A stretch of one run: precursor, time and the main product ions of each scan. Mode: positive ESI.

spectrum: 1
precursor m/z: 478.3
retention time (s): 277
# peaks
peak(406.2, 33)
peak(368.9, 37)
peak(325.1, 30)
peak(313.2, 43)
peak(296.2, 37)
peak(254.2, 52)
peak(251.1, 83)
peak(237.1, 47)
peak(223.6, 31)
peak(209.1, 100)
peak(183.1, 77)
peak(112.1, 36)
peak(96.1, 34)
peak(61.0, 31)
END

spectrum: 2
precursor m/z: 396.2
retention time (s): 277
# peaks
peak(268.6, 35)
peak(266.1, 54)
peak(249.1, 46)
peak(247.7, 29)
peak(182.0, 100)
peak(179.1, 91)
peak(171.6, 29)
peak(164.1, 30)
peak(156.4, 34)
peak(141.1, 43)
peak(136.1, 33)
peak(134.0, 39)
peak(120.1, 47)
peak(109.1, 29)
END

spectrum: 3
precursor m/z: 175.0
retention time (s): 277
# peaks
peak(175.0, 45)
peak(158.0, 36)
peak(157.0, 76)
peak(153.0, 45)
peak(139.9, 71)
peak(139.0, 100)
peak(127.0, 32)
peak(121.0, 37)
peak(108.7, 36)
peak(103.1, 38)
peak(89.0, 31)
peak(80.9, 31)
peak(63.7, 33)
peak(52.6, 30)
END

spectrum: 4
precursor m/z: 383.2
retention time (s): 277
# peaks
peak(383.2, 65)
peak(329.9, 55)
peak(327.3, 52)
peak(276.9, 53)
peak(270.9, 60)
peak(254.2, 52)
peak(215.1, 52)
peak(187.5, 55)
peak(183.1, 53)
peak(157.1, 53)
peak(152.1, 63)
peak(150.1, 63)
peak(120.1, 100)
peak(63.7, 57)
END

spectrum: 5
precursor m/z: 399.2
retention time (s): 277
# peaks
peak(367.8, 32)
peak(302.9, 32)
peak(266.1, 43)
peak(251.9, 32)
peak(245.6, 30)
peak(237.1, 33)
peak(201.1, 31)
peak(195.1, 31)
peak(194.9, 30)
peak(182.0, 100)
peak(179.1, 85)
peak(167.1, 32)
peak(134.0, 32)
peak(57.4, 30)
END

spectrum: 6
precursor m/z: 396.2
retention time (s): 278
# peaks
peak(390.9, 37)
peak(285.8, 32)
peak(275.2, 33)
peak(266.1, 33)
peak(238.4, 35)
peak(206.1, 41)
peak(195.1, 60)
peak(182.1, 62)
peak(179.1, 100)
peak(157.0, 36)
peak(150.2, 34)
peak(148.1, 32)
peak(136.1, 39)
peak(113.1, 43)
END

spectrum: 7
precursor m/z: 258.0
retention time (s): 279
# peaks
peak(236.9, 75)
peak(235.0, 38)
peak(216.9, 39)
peak(200.9, 37)
peak(199.4, 31)
peak(198.9, 100)
peak(173.0, 31)
peak(171.0, 31)
peak(157.0, 36)
peak(149.1, 34)
peak(143.1, 37)
peak(140.1, 38)
peak(131.0, 31)
peak(69.3, 36)
END

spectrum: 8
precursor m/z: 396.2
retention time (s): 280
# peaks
peak(332.2, 24)
peak(314.6, 26)
peak(272.4, 27)
peak(256.9, 26)
peak(222.1, 28)
peak(218.1, 27)
peak(187.4, 25)
peak(179.1, 100)
peak(172.6, 25)
peak(124.7, 28)
peak(120.1, 24)
peak(118.9, 27)
peak(101.5, 26)
peak(97.4, 24)
END

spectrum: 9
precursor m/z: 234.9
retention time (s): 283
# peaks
peak(235.0, 66)
peak(221.9, 36)
peak(218.9, 43)
peak(218.9, 37)
peak(216.9, 100)
peak(203.9, 38)
peak(200.9, 43)
peak(198.9, 39)
peak(198.0, 40)
peak(168.9, 45)
peak(165.9, 34)
peak(142.0, 37)
peak(134.9, 36)
peak(68.0, 36)
END

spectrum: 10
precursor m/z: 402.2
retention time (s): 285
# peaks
peak(357.2, 58)
peak(352.4, 60)
peak(318.6, 66)
peak(262.1, 59)
peak(239.2, 63)
peak(235.1, 76)
peak(228.6, 57)
peak(224.1, 60)
peak(211.6, 60)
peak(195.1, 100)
peak(188.1, 91)
peak(177.1, 80)
peak(175.1, 57)
peak(128.1, 59)
END

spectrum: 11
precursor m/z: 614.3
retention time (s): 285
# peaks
peak(492.2, 39)
peak(469.6, 35)
peak(431.2, 100)
peak(420.3, 36)
peak(413.2, 34)
peak(334.9, 33)
peak(282.5, 34)
peak(231.2, 34)
peak(229.1, 34)
peak(199.2, 39)
peak(195.1, 33)
peak(183.2, 34)
peak(183.1, 33)
peak(168.1, 35)
END

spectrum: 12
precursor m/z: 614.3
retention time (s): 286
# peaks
peak(596.3, 45)
peak(432.2, 100)
peak(431.2, 66)
peak(395.7, 41)
peak(372.4, 47)
peak(358.6, 39)
peak(332.2, 38)
peak(295.0, 39)
peak(246.1, 39)
peak(241.1, 43)
peak(237.1, 55)
peak(195.1, 63)
peak(120.1, 45)
peak(50.4, 49)
END

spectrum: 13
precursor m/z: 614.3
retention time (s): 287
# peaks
peak(597.3, 60)
peak(596.3, 49)
peak(433.2, 34)
peak(432.2, 79)
peak(431.2, 100)
peak(405.3, 57)
peak(397.2, 36)
peak(388.3, 49)
peak(336.7, 33)
peak(237.1, 78)
peak(211.2, 38)
peak(200.1, 37)
peak(195.1, 55)
peak(150.1, 63)
END

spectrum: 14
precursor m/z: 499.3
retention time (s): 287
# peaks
peak(453.3, 45)
peak(438.8, 49)
peak(427.4, 43)
peak(373.1, 51)
peak(365.2, 45)
peak(334.2, 48)
peak(275.1, 68)
peak(271.6, 44)
peak(222.1, 45)
peak(185.1, 40)
peak(166.1, 42)
peak(156.1, 48)
peak(141.1, 100)
peak(113.1, 41)
END

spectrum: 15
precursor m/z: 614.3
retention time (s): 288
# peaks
peak(596.3, 25)
peak(432.2, 51)
peak(431.2, 100)
peak(405.3, 37)
peak(254.2, 22)
peak(238.1, 22)
peak(237.1, 92)
peak(211.2, 35)
peak(196.1, 35)
peak(195.1, 100)
peak(194.1, 43)
peak(183.1, 54)
peak(150.1, 47)
peak(140.1, 21)
END

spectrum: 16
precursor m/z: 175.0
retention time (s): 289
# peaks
peak(175.0, 40)
peak(175.0, 39)
peak(157.0, 40)
peak(152.9, 38)
peak(143.0, 37)
peak(143.0, 100)
peak(140.4, 38)
peak(140.0, 50)
peak(139.0, 48)
peak(120.9, 41)
peak(119.0, 41)
peak(115.9, 35)
peak(88.9, 41)
peak(76.4, 35)
END

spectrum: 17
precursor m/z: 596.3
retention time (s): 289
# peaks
peak(532.2, 42)
peak(452.2, 38)
peak(433.3, 66)
peak(431.2, 100)
peak(415.2, 45)
peak(405.3, 51)
peak(398.2, 36)
peak(348.2, 40)
peak(326.7, 42)
peak(286.1, 44)
peak(238.1, 37)
peak(237.1, 53)
peak(201.1, 45)
peak(195.1, 37)
END

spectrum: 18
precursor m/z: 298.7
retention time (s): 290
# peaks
peak(211.9, 61)
peak(194.1, 57)
peak(186.9, 61)
peak(155.1, 100)
peak(150.1, 81)
peak(146.1, 97)
peak(132.1, 60)
peak(130.1, 92)
peak(128.0, 64)
peak(120.1, 86)
peak(115.1, 65)
peak(115.0, 55)
peak(114.1, 63)
peak(112.1, 74)
END

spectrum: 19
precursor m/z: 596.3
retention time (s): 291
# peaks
peak(578.3, 48)
peak(460.7, 40)
peak(433.3, 100)
peak(431.3, 57)
peak(405.3, 41)
peak(374.2, 41)
peak(254.1, 62)
peak(237.1, 39)
peak(225.2, 46)
peak(195.1, 43)
peak(134.1, 39)
peak(113.1, 42)
peak(79.7, 46)
peak(64.5, 56)
END

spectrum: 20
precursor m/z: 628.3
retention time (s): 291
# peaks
peak(625.4, 100)
peak(512.8, 55)
peak(491.2, 52)
peak(451.7, 57)
peak(430.1, 57)
peak(413.2, 50)
peak(405.2, 74)
peak(402.3, 52)
peak(364.5, 55)
peak(270.2, 51)
peak(237.1, 77)
peak(195.1, 67)
peak(153.8, 50)
peak(136.1, 58)
END

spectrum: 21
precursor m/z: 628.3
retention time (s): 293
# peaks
peak(432.2, 54)
peak(431.2, 82)
peak(414.2, 45)
peak(413.2, 68)
peak(402.2, 41)
peak(354.9, 42)
peak(280.8, 41)
peak(237.1, 100)
peak(203.1, 45)
peak(195.1, 59)
peak(182.1, 41)
peak(164.1, 57)
peak(154.7, 40)
peak(112.1, 66)
END

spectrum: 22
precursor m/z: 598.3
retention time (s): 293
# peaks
peak(434.3, 38)
peak(433.3, 100)
peak(416.9, 28)
peak(405.3, 30)
peak(379.7, 25)
peak(260.1, 25)
peak(237.1, 66)
peak(195.1, 53)
peak(194.1, 29)
peak(193.3, 25)
peak(183.1, 44)
peak(178.1, 25)
peak(153.1, 26)
peak(115.1, 39)
END

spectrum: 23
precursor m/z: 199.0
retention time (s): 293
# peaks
peak(183.5, 27)
peak(177.0, 50)
peak(175.0, 52)
peak(159.0, 40)
peak(157.0, 66)
peak(146.0, 25)
peak(139.0, 22)
peak(139.0, 100)
peak(130.6, 27)
peak(130.2, 23)
peak(122.9, 50)
peak(122.0, 24)
peak(121.0, 32)
peak(70.5, 27)
END

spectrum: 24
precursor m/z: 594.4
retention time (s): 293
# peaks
peak(578.3, 49)
peak(433.3, 66)
peak(431.2, 60)
peak(415.2, 45)
peak(407.3, 42)
peak(356.3, 38)
peak(311.2, 76)
peak(238.1, 44)
peak(237.1, 65)
peak(205.2, 37)
peak(195.1, 100)
peak(132.1, 41)
peak(120.1, 50)
peak(81.3, 37)
END

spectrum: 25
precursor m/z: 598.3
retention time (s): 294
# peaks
peak(434.3, 36)
peak(433.3, 49)
peak(398.2, 34)
peak(390.3, 26)
peak(348.2, 28)
peak(342.2, 28)
peak(237.1, 66)
peak(222.1, 25)
peak(211.2, 28)
peak(195.1, 100)
peak(183.1, 55)
peak(152.1, 70)
peak(118.1, 27)
peak(112.1, 31)
END

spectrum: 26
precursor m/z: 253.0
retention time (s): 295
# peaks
peak(252.9, 18)
peak(234.9, 100)
peak(231.9, 15)
peak(216.9, 24)
peak(210.9, 16)
peak(198.9, 24)
peak(190.8, 17)
peak(180.9, 16)
peak(168.9, 16)
peak(160.9, 16)
peak(159.0, 15)
peak(149.9, 14)
peak(148.0, 14)
peak(121.0, 18)
END

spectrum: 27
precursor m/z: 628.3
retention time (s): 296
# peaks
peak(432.2, 20)
peak(431.2, 53)
peak(405.3, 18)
peak(254.2, 22)
peak(237.1, 100)
peak(214.1, 15)
peak(211.2, 20)
peak(201.1, 20)
peak(195.1, 69)
peak(183.1, 49)
peak(169.1, 14)
peak(150.1, 22)
peak(141.1, 30)
peak(112.1, 21)
END

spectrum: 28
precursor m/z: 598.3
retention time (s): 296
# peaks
peak(598.3, 44)
peak(434.3, 56)
peak(433.3, 100)
peak(432.2, 28)
peak(415.2, 45)
peak(413.2, 28)
peak(405.3, 33)
peak(398.2, 42)
peak(237.1, 89)
peak(211.2, 60)
peak(195.1, 60)
peak(194.1, 33)
peak(183.1, 38)
peak(141.1, 28)
END

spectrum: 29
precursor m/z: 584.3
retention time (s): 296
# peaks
peak(499.8, 24)
peak(455.2, 26)
peak(444.7, 25)
peak(443.9, 25)
peak(395.7, 25)
peak(317.1, 24)
peak(299.2, 100)
peak(297.2, 23)
peak(273.2, 50)
peak(238.1, 22)
peak(237.1, 57)
peak(211.2, 21)
peak(183.1, 22)
peak(143.1, 21)
END

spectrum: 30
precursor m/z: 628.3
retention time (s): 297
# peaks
peak(445.2, 35)
peak(431.2, 100)
peak(413.2, 32)
peak(289.1, 27)
peak(271.2, 33)
peak(268.2, 28)
peak(237.1, 59)
peak(211.2, 64)
peak(195.1, 85)
peak(194.1, 35)
peak(183.1, 42)
peak(169.1, 28)
peak(150.1, 38)
peak(140.1, 45)
END

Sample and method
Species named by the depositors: Actinomyces
Acquired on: maXis
Study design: Fractions of extracts from 39 marine-derived actinomycete bacterial strains were analysed by LC-MS for natural product discovery. Solvent blanks are interspersed between samples. No experimental comparison is designed.
Title: ICBG Stuffs Upload
MassIVE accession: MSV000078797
